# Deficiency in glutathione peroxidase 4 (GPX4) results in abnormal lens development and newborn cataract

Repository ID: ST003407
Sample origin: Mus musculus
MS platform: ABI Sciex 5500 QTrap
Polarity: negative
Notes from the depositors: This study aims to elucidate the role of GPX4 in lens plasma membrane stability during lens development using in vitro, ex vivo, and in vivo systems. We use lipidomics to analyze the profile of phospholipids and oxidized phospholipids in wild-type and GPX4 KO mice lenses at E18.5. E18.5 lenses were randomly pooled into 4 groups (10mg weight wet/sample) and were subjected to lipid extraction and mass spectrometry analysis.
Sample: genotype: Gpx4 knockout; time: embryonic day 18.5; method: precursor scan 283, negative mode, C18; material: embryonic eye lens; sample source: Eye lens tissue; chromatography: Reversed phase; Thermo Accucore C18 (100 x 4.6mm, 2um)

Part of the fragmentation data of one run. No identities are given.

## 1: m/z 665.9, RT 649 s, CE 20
- 283.3|46.7
- 441.9|24.1
- 461.9|25.2
- 481.9|26.5
- 545.9|23.9
- 565.9|26.3
- 605.9|30.6
- 625.9|29.8
- 645.9|37.5
- 665.9|100.0

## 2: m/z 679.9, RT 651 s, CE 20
- 387.1|26.1
- 416.0|25.7
- 418.0|23.2
- 516.0|33.6
- 580.0|42.3
- 599.9|24.5
- 619.9|26.1
- 639.9|43.6
- 659.9|58.1
- 679.9|100.0

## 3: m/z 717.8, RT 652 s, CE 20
- 312.3|89.2
- 373.0|45.9
- 408.1|44.6
- 468.0|52.7
- 493.9|56.7
- 533.9|45.9
- 554.0|47.3
- 657.9|75.7
- 697.9|45.9
- 717.9|100.0

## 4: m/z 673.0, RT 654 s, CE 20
- 425.0|31.7
- 428.9|33.0
- 448.9|42.1
- 468.9|48.4
- 488.9|39.8
- 508.9|31.7
- 552.9|39.8
- 572.9|44.3
- 592.9|62.0
- 672.9|100.0

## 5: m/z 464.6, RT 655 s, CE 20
- 301.0|53.9
- 317.0|30.2
- 321.0|53.9
- 325.0|28.7
- 341.0|36.4
- 385.0|48.4
- 404.9|29.8
- 424.9|61.2
- 444.9|73.2
- 464.9|100.0

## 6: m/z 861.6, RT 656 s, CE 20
- 300.2|10.3
- 306.3|16.6
- 307.3|21.4
- 376.0|11.0
- 417.1|20.7
- 419.2|20.0
- 565.9|11.0
- 579.2|13.1
- 581.3|19.3
- 861.3|100.0

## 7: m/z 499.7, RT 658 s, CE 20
- 243.0|69.7
- 336.0|21.1
- 380.0|21.4
- 419.9|25.9
- 439.9|35.3
- 459.9|21.1
- 479.9|36.0
- 482.0|21.8
- 499.3|19.6
- 500.0|100.0

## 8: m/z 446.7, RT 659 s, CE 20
- 283.1|18.1
- 303.0|37.5
- 323.0|45.8
- 346.9|32.8
- 359.0|32.8
- 366.9|28.6
- 387.0|30.8
- 407.0|43.1
- 426.9|43.1
- 446.9|100.0

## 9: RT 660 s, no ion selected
- 437.4|15.4
- 536.5|100.0
- 608.7|43.6
- 720.8|30.8
- 737.2|61.5
- 788.8|20.5
- 810.0|30.8

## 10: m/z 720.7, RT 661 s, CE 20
- 282.3|100.0
- 282.7|16.4
- 283.3|10.8
- 284.3|19.7
- 311.0|11.6
- 496.9|15.1
- 510.2|12.1
- 517.1|11.3
- 561.1|12.8
- 700.9|25.4

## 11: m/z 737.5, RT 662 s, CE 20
- 283.2|37.8
- 303.2|44.4
- 303.9|31.1
- 353.3|46.7
- 371.0|35.5
- 389.9|35.5
- 390.9|46.7
- 438.0|40.0
- 737.3|100.0
- 737.9|53.3

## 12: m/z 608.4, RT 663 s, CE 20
- 283.3|74.7
- 292.2|26.0
- 315.0|8.3
- 361.0|11.4
- 378.9|7.9
- 425.0|6.8
- 435.1|13.9
- 562.1|100.0
- 568.9|6.8
- 608.2|74.1

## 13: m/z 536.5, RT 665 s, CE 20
- 309.0|44.6
- 352.9|100.0
- 366.9|30.2
- 373.0|75.5
- 392.9|60.4
- 417.0|33.1
- 437.0|45.3
- 456.9|40.3
- 476.9|58.3
- 516.9|61.8

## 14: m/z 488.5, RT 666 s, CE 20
- 303.0|19.0
- 325.0|24.6
- 364.9|17.2
- 369.0|21.2
- 389.0|19.8
- 408.9|20.1
- 429.0|65.6
- 448.9|42.8
- 468.9|23.3
- 488.9|100.0

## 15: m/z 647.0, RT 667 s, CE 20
- 442.9|48.7
- 462.9|67.4
- 473.2|91.3
- 474.2|88.4
- 482.9|34.8
- 502.9|35.2
- 566.9|36.1
- 586.9|38.1
- 626.9|51.6
- 646.9|100.0

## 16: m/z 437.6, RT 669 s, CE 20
- 110.1|12.5
- 317.9|23.2
- 330.0|12.9
- 334.0|20.6
- 349.9|17.0
- 378.0|49.2
- 398.0|24.8
- 417.9|32.2
- 437.3|44.0
- 437.9|100.0

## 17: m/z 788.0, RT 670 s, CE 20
- 253.2|74.0
- 281.2|93.5
- 410.9|82.6
- 419.2|67.4
- 437.9|100.0
- 478.2|80.4
- 535.9|78.3
- 742.3|67.4
- 767.9|74.0
- 787.9|58.7

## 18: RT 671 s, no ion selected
- 546.3|4.3
- 664.6|18.0
- 737.4|100.0
- 910.7|2.2

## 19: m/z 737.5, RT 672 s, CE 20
- 267.3|9.2
- 282.3|40.9
- 282.5|9.5
- 283.3|100.0
- 352.2|6.7
- 353.2|10.2
- 453.0|7.7
- 464.9|7.0
- 514.0|6.0
- 737.3|5.5

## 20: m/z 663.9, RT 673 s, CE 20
- 329.0|19.4
- 338.0|18.2
- 396.0|18.6
- 399.0|20.2
- 439.9|23.7
- 515.9|19.0
- 523.9|19.8
- 583.9|22.5
- 603.9|38.3
- 663.9|100.0

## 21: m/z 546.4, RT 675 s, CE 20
- 343.0|90.7
- 362.9|100.0
- 382.9|72.7
- 403.0|64.0
- 422.9|55.4
- 447.0|87.0
- 466.0|57.5
- 486.9|90.7
- 506.9|79.1
- 528.9|55.4

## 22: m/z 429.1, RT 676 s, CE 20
- 305.0|33.6
- 325.0|23.4
- 329.0|19.3
- 341.0|19.3
- 344.9|19.6
- 349.0|28.9
- 369.0|38.7
- 388.9|40.5
- 408.9|45.8
- 428.9|100.0

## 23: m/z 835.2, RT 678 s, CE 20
- 391.2|16.8
- 417.2|22.8
- 505.0|3.6
- 570.9|7.3
- 576.9|3.7
- 579.2|8.0
- 651.0|4.5
- 714.9|3.8
- 794.9|5.1
- 835.4|100.0

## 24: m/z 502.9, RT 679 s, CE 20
- 319.1|19.3
- 335.0|10.6
- 339.0|12.2
- 359.0|21.1
- 379.0|24.3
- 423.0|18.7
- 442.9|25.5
- 462.9|12.7
- 482.9|35.7
- 502.9|100.0

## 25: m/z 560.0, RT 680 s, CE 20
- 380.0|32.1
- 396.0|61.6
- 415.9|43.4
- 456.0|27.7
- 460.0|27.1
- 499.9|39.6
- 519.9|39.6
- 540.1|31.4
- 559.9|100.0
- 560.3|30.8

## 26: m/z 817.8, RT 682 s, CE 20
- 329.1|42.7
- 331.0|37.5
- 383.0|35.4
- 408.9|28.1
- 508.3|41.7
- 554.1|59.4
- 593.9|31.2
- 632.0|32.3
- 693.9|52.1
- 817.8|100.0

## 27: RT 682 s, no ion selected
- 664.4|1.3
- 673.3|9.2
- 719.1|7.0
- 728.9|2.7
- 737.3|100.0
- 763.3|3.1
- 789.0|7.3
- 888.1|2.5

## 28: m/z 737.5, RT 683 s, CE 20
- 264.3|1.5
- 265.3|2.0
- 266.3|1.8
- 267.3|10.2
- 282.3|56.3
- 283.3|100.0
- 283.8|1.5
- 449.9|2.0

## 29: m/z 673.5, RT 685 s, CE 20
- 282.3|42.4
- 283.3|100.0
- 331.1|3.5
- 337.0|5.1
- 342.0|3.7
- 389.0|3.4
- 467.0|4.8
- 632.9|5.0
- 652.9|6.4
- 673.3|7.8

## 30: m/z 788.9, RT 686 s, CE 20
- 255.4|27.3
- 281.2|81.1
- 283.3|28.8
- 327.3|91.7
- 361.1|16.7
- 391.2|15.1
- 392.9|15.9
- 478.2|100.0
- 524.9|26.5
- 788.9|58.3

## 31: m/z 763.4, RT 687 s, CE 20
- 255.2|34.7
- 256.2|15.3
- 327.3|57.7
- 328.2|21.4
- 452.2|31.9
- 453.2|17.3
- 480.0|10.9
- 682.9|10.5
- 703.4|100.0
- 717.5|15.7

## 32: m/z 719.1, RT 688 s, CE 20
- 282.3|68.2
- 283.3|100.0
- 323.0|16.4
- 359.0|18.2
- 438.9|24.5
- 448.9|16.4
- 473.0|16.4
- 547.1|21.8
- 698.9|46.4
- 718.9|30.9

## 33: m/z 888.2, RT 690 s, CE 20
- 298.1|13.4
- 303.3|6.0
- 305.2|12.7
- 419.2|6.5
- 420.2|16.1
- 421.2|14.7
- 583.2|6.0
- 601.2|6.2
- 602.2|6.3
- 888.4|100.0

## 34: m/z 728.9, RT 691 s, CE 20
- 337.0|28.3
- 500.9|31.1
- 504.9|45.3
- 520.9|26.0
- 524.9|54.7
- 544.9|45.8
- 584.9|28.3
- 628.9|35.8
- 648.9|29.7
- 728.9|100.0

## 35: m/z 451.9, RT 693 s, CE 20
- 308.0|43.1
- 328.0|29.5
- 352.0|23.8
- 372.0|32.1
- 392.0|53.7
- 406.2|94.5
- 411.9|38.2
- 431.9|55.3
- 451.9|100.0
- 452.3|68.5

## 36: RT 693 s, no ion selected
- 409.2|3.0
- 673.4|54.3
- 719.2|78.9
- 737.1|3.9
- 763.1|69.4
- 789.1|100.0
- 838.8|4.3
- 861.8|3.9
- 877.6|3.0
- 886.6|3.0

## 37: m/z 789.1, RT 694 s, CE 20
- 281.2|64.6
- 282.3|35.4
- 283.4|31.5
- 284.2|26.9
- 327.2|66.2
- 328.3|41.5
- 478.2|56.9
- 478.8|20.0
- 479.2|46.9
- 789.3|100.0

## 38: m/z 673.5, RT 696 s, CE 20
- 253.2|76.0
- 255.2|52.0
- 283.3|100.0
- 333.0|8.0
- 376.8|32.0
- 404.9|24.0
- 421.9|16.0

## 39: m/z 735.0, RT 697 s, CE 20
- 389.0|36.7
- 451.0|38.8
- 452.8|39.6
- 484.9|54.7
- 490.9|50.3
- 530.9|44.6
- 550.9|53.2
- 674.9|41.7
- 714.9|67.6
- 734.9|100.0

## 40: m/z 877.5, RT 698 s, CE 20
- 131.1|24.3
- 172.1|52.7
- 282.2|21.6
- 327.4|32.4
- 328.2|44.6
- 329.0|56.7
- 474.0|24.3
- 541.0|28.4
- 817.4|100.0
- 877.3|27.0

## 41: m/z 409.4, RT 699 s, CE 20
- 305.0|17.0
- 306.1|10.9
- 309.0|7.2
- 327.0|7.0
- 329.0|11.8
- 341.1|8.2
- 349.0|12.7
- 369.0|23.6
- 388.9|24.5
- 409.2|100.0

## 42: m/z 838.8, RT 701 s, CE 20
- 303.2|100.0
- 305.2|7.3
- 331.3|26.5
- 340.9|9.1
- 392.9|15.0
- 437.0|7.3
- 477.0|7.3
- 574.9|10.5
- 699.0|8.7
- 798.9|7.7

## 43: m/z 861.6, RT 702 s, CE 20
- 281.2|3.5
- 309.3|4.8
- 391.1|4.5
- 417.2|13.8
- 419.2|16.3
- 577.2|4.3
- 579.2|6.8
- 581.2|9.2
- 781.9|4.5
- 861.4|100.0

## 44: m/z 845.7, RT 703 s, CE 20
- 113.0|80.9
- 377.2|54.4
- 437.9|30.9
- 534.1|35.3
- 595.0|26.5
- 631.9|27.9
- 681.9|33.8
- 745.9|22.1
- 845.3|100.0
- 845.9|60.3

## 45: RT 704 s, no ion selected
- 406.3|33.3
- 426.5|8.3
- 489.2|20.8
- 718.2|37.5
- 745.9|100.0
- 772.6|20.8
- 835.8|91.7
- 838.0|12.5
- 862.7|25.0

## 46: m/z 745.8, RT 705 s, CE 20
- 281.3|8.7
- 283.2|5.7
- 327.2|17.3
- 418.2|15.6
- 436.2|100.0
- 481.2|7.1
- 501.9|10.6
- 537.4|31.2
- 666.0|5.9
- 699.4|10.9

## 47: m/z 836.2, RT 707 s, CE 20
- 303.2|69.1
- 331.2|76.6
- 417.2|39.5
- 420.2|54.3
- 435.2|48.1
- 437.1|71.6
- 438.2|100.0
- 439.2|72.9
- 627.9|40.7
- 836.4|74.1

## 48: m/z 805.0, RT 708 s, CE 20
- 254.2|81.5
- 462.9|46.1
- 504.2|63.1
- 515.0|40.0
- 571.0|44.6
- 576.9|56.9
- 604.9|83.1
- 705.0|76.9
- 744.4|90.8
- 745.4|100.0

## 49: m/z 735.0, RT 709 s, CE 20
- 307.1|24.4
- 387.0|25.4
- 427.0|25.9
- 471.0|54.2
- 490.9|30.2
- 510.9|49.3
- 570.9|43.4
- 694.9|42.4
- 714.9|38.0
- 734.9|100.0

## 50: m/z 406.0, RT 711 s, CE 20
- 242.0|7.2
- 262.0|8.2
- 306.1|8.6
- 318.0|13.8
- 346.0|25.0
- 360.0|7.8
- 366.0|16.0
- 386.0|20.5
- 386.6|8.6
- 405.9|100.0

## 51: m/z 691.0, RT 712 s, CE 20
- 227.2|14.6
- 255.2|21.0
- 463.0|10.6
- 467.0|13.5
- 506.9|15.7
- 561.1|100.0
- 629.2|79.1
- 645.2|47.9
- 670.9|15.3
- 690.9|21.8

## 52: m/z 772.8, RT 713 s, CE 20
- 327.3|25.1
- 390.0|8.9
- 401.2|10.0
- 414.9|4.8
- 444.3|22.1
- 462.2|100.0
- 480.9|5.0
- 588.9|5.5
- 753.0|8.9
- 772.4|15.8

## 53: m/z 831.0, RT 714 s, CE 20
- 466.9|39.7
- 479.0|50.0
- 517.0|84.6
- 566.9|57.7
- 598.9|44.9
- 626.9|41.0
- 647.0|48.7
- 730.8|100.0
- 791.0|39.7
- 830.9|98.7

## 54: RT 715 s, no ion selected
- 446.8|18.2
- 498.9|36.4
- 504.5|32.7
- 717.9|69.1
- 747.1|100.0
- 766.6|58.2
- 773.0|43.6
- 788.3|10.9
- 804.8|40.0
- 835.8|41.8

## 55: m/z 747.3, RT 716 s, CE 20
- 327.3|4.3
- 328.2|4.6
- 373.0|2.0
- 375.2|3.9
- 418.3|3.7
- 419.2|2.4
- 436.2|18.3
- 437.2|16.4
- 687.4|100.0
- 687.9|2.8

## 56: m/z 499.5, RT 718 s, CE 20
- 243.0|21.8
- 308.0|16.8
- 336.0|20.6
- 356.0|19.8
- 419.9|25.9
- 439.9|21.8
- 459.9|23.9
- 479.9|37.5
- 499.2|24.6
- 499.9|100.0

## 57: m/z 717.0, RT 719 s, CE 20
- 253.2|98.9
- 255.3|100.0
- 393.0|59.3
- 451.0|81.3
- 453.0|72.5
- 512.9|82.4
- 633.0|63.8
- 636.9|58.2
- 656.9|60.5
- 716.9|84.6

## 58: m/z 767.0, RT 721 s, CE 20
- 303.2|37.4
- 305.3|46.1
- 418.9|42.8
- 542.9|45.6
- 561.1|47.2
- 626.9|39.0
- 703.1|74.2
- 726.9|42.3
- 746.9|42.8
- 766.9|100.0

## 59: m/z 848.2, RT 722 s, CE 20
- 255.3|7.7
- 279.3|6.9
- 331.2|100.0
- 480.2|9.2
- 488.2|11.3
- 504.2|7.4
- 536.3|6.9
- 597.8|7.9
- 742.4|54.7
- 848.4|13.5

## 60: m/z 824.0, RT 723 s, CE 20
- 305.3|18.2
- 331.3|100.0
- 332.3|66.4
- 333.2|31.2
- 375.2|11.2
- 464.2|11.7
- 718.4|13.2
- 803.9|12.5
- 823.8|28.2
- 824.4|38.9
